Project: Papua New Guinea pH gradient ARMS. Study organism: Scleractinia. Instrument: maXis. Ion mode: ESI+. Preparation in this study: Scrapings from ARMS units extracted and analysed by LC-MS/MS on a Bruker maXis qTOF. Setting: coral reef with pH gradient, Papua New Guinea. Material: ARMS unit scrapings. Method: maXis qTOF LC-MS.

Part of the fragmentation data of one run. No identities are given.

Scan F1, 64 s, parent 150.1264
135.104	100
134.096	39
120.081	28
150.122	20
107.073	13
135.038	11
134.939	10
136.107	9

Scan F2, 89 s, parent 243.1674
197.162	100
243.169	47
115.969	24
162.958	21
198.170	21
226.929	20
111.006	18
102.053	17
111.061	17
116.103	15

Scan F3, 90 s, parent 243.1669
197.164	100
243.170	25
198.168	21
198.948	16
128.106	14
154.999	13
98.099	13
99.103	12
150.076	12
124.116	12

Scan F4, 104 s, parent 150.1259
135.104	100
134.095	58
136.107	24
115.051	15
150.126	14
107.075	12
120.083	11
121.082	9
137.111	8
136.901	4

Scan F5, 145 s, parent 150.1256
135.104	100
120.080	33
134.094	20
107.074	19
136.112	16
134.936	13
116.927	12
121.080	10
91.057	10
117.069	9

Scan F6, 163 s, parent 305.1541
305.158	100
102.055	16
179.907	14
242.911	14
124.079	12
229.907	12
234.941	12
227.881	12
142.013	11
179.045	11

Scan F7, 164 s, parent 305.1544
305.157	100
153.142	12
171.041	12
125.025	11
115.107	11
155.086	10
202.988	10
148.062	10
101.954	10
238.947	10

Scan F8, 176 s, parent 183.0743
101.950	100
126.041	34
145.015	29
117.981	24
119.037	19
100.991	18
157.025	18
154.962	17
117.035	17
119.959	17

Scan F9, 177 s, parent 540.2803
344.165	100
441.216	92
197.129	53
247.110	47
169.139	36
218.123	27
345.157	27
442.220	21
195.109	20
310.168	19

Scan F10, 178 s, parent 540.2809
344.163	100
441.216	72
197.128	50
169.132	50
247.110	43
442.216	32
345.165	22
443.218	15
126.052	13
197.170	12

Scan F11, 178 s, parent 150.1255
135.106	100
134.095	86
120.080	60
136.109	33
106.066	31
91.059	20
107.071	17
122.098	16
119.075	15
150.125	14

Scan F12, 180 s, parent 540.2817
441.218	100
344.163	87
197.128	67
247.109	58
126.052	35
169.134	27
345.169	27
198.125	21
195.113	20
442.228	19

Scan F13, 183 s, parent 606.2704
606.278	100
129.099	32
557.283	27
241.084	25
559.606	24
546.737	24
485.523	22
584.827	22
477.466	21
209.093	21

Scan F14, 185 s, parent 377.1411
243.087	100
244.087	29
234.971	26
159.089	26
232.091	23
291.109	19
169.133	18
296.190	18
237.933	17
262.162	17

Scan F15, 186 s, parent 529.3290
284.161	100
256.165	52
147.110	36
529.333	31
285.164	25
480.227	21
369.178	20
438.767	20
483.049	19
304.992	16

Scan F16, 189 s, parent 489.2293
263.138	100
360.190	51
209.091	44
181.098	40
199.106	24
264.140	24
182.098	23
227.099	22
126.054	19
307.133	11

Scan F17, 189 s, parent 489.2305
263.138	100
199.107	70
181.096	64
209.092	62
360.186	45
361.192	23
264.139	16
102.056	12
275.111	9
278.153	8

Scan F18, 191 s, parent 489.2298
263.137	100
181.097	45
199.107	23
209.092	19
360.191	13
264.141	12
217.130	10
306.142	9
361.196	8
200.111	7

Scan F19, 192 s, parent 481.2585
481.264	100
243.140	9
320.883	8
253.004	8
187.107	7
304.252	7
129.097	6
136.039	6
212.131	6
354.362	6

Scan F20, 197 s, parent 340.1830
116.071	100
197.129	24
152.110	15
274.108	11
162.966	11
160.075	11
125.021	10
255.092	10
155.069	10
181.957	10

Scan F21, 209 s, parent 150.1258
135.103	100
134.096	41
120.085	12
136.107	11
150.127	11
132.082	7
133.086	6
103.054	6
148.110	6
115.054	6

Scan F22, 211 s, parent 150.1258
135.105	100
134.096	54
120.081	23
150.127	21
136.103	11
138.937	8
126.968	8
132.080	7
95.073	7
104.010	6

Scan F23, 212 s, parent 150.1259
135.103	100
134.096	98
120.078	25
150.129	22
93.076	12
116.989	12
136.105	11
92.063	10
115.054	10
105.056	9

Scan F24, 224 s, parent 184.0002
101.950	100
141.073	24
118.946	22
137.970	20
149.125	18
98.962	17
110.069	15
107.036	15
116.970	14
142.949	13

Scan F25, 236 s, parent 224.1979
224.199	100
208.204	11
210.184	7
215.193	6
222.186	4
178.154	4
101.951	4
136.113	2
97.069	2
119.115	2

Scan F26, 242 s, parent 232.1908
209.195	100
223.191	37
210.186	15
230.145	12
208.202	11
195.181	11
206.189	10
211.188	10
175.123	8
188.173	8

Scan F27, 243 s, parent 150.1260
135.104	100
134.096	41
120.079	24
136.105	19
150.127	17
119.087	7
106.063	7
107.075	7
118.065	7
90.980	6

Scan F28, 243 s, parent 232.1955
209.194	100
195.182	52
208.203	26
223.191	25
196.172	21
210.186	15
197.184	13
222.191	13
114.917	13
222.232	12

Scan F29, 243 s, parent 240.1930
208.188	100
222.184	48
194.191	40
187.164	21
231.191	21
124.112	20
67.082	18
103.054	17
137.059	17
174.963	17

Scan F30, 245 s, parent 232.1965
209.197	100
224.205	76
140.922	64
223.191	56
225.206	54
214.935	52
99.991	48
96.079	47
167.147	47
181.038	47

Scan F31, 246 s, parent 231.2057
231.207	100
224.203	21
214.122	12
225.203	11
222.195	11
223.203	10
209.197	10
160.085	10
166.160	10
96.083	9

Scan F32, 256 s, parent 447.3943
447.398	100
210.182	13
381.451	11
236.216	10
348.833	10
339.870	10
204.136	9
137.061	8
227.053	8
310.948	8

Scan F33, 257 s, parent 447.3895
412.104	100
431.245	97
212.195	92
187.025	90
206.963	89
429.379	87
302.146	83
317.921	83
333.359	80
222.185	79

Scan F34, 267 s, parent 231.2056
231.205	100
224.199	47
158.929	27
208.205	21
133.033	19
222.230	17
177.939	16
189.160	16
217.184	16
185.052	16

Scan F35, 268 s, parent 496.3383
496.344	100
136.113	17
353.389	15
158.971	12
460.318	12
240.093	11
260.164	11
253.131	11
102.071	10
213.167	10

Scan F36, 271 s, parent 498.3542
360.401	100
316.163	93
360.299	90
147.005	85
358.149	85
214.078	84
251.061	79
346.902	78
300.901	75
378.927	72

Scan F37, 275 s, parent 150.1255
134.095	100
135.103	85
120.080	31
136.108	24
150.126	10
107.073	10
115.058	7
105.072	7
108.076	7
134.013	7

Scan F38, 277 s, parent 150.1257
135.104	100
134.096	56
120.080	28
150.128	22
136.105	18
146.061	6
92.064	5
132.955	5
107.071	4
105.058	4

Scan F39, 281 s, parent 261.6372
113.987	100
240.942	83
182.026	71
235.129	70
203.019	66
234.145	65
187.142	64
173.182	61
202.220	60
208.087	58

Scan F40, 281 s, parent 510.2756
510.280	100
474.257	35
456.249	16
412.284	14
457.252	12
476.288	12
461.267	10
504.270	10
220.928	9
473.265	8

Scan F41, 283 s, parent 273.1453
244.129	100
107.085	76
222.134	50
113.986	39
271.180	39
223.145	35
167.957	34
213.129	33
178.084	32
225.967	32

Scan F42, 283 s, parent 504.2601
504.259	100
202.081	15
277.166	15
263.907	14
256.905	14
272.941	13
257.004	13
281.036	13
348.024	13
486.258	13

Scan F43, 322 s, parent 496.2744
437.209	100
104.107	70
438.211	53
158.969	23
395.176	23
325.136	17
178.085	17
221.017	17
386.008	17
105.112	16

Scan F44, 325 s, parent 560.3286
184.073	100
457.664	25
174.957	25
342.211	24
134.987	22
372.405	19
378.928	19
104.106	18
220.932	17
269.126	16

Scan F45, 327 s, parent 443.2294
443.232	100
247.016	13
235.263	11
205.086	11
276.171	11
350.853	11
425.211	10
232.928	10
273.061	10
135.058	10

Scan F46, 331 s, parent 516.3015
184.072	100
97.110	10
145.096	10
316.903	10
226.950	10
173.075	9
403.216	9
93.068	8
197.105	8
195.038	8

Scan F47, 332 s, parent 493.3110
184.072	100
220.934	28
104.108	26
364.007	24
446.244	22
264.924	22
132.105	20
261.144	19
387.283	18
111.084	18

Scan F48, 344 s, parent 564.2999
146.981	100
381.239	46
505.235	42
359.261	29
506.236	19
360.263	12
382.240	9
507.238	7
197.115	6
164.990	6

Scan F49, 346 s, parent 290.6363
184.071	100
240.097	72
124.998	62
112.992	44
181.026	37
139.029	32
180.961	31
207.995	27
193.983	23
162.939	22

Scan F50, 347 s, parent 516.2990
184.073	100
146.980	25
104.107	23
457.243	23
123.116	17
214.917	15
125.005	14
516.302	13
236.979	13
345.151	12

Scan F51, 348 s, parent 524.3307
184.073	100
479.211	29
104.108	27
185.078	21
125.003	19
104.132	12
176.998	11
254.926	11
466.250	11
364.292	10

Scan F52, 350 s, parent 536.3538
104.108	100
178.106	29
105.117	27
146.006	26
425.208	25
146.982	23
132.104	22
234.130	21
475.286	21
225.146	20

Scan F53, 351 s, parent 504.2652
461.226	100
184.072	35
462.236	26
146.979	24
443.223	22
381.264	20
147.112	14
98.096	13
333.279	13
403.316	13

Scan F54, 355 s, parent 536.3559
536.358	100
104.107	57
171.121	13
132.100	12
318.882	12
288.925	11
308.142	11
251.105	10
309.215	10
394.858	10

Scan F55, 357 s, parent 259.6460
104.108	100
136.931	82
216.974	63
210.964	58
240.037	54
198.961	52
184.069	49
152.038	43
166.062	40
203.147	39

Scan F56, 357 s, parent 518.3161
459.248	100
184.070	46
104.107	30
460.250	21
313.269	13
458.239	13
146.983	11
148.986	10
315.293	9
324.885	9

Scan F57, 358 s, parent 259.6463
162.940	100
104.110	64
192.958	58
210.958	40
184.976	40
139.153	37
208.006	36
112.988	35
138.073	34
174.952	33

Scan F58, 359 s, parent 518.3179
459.247	100
184.072	100
460.250	52
104.108	30
146.982	25
238.889	19
313.278	18
185.076	18
380.117	18
185.144	17

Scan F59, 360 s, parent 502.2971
443.254	100
361.271	32
444.258	27
104.106	23
184.070	23
203.176	23
132.112	16
204.177	15
262.132	14
330.273	13

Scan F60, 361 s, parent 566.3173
184.074	100
146.981	87
507.249	70
361.279	36
383.258	32
566.321	28
508.263	24
226.950	20
123.118	19
119.082	19
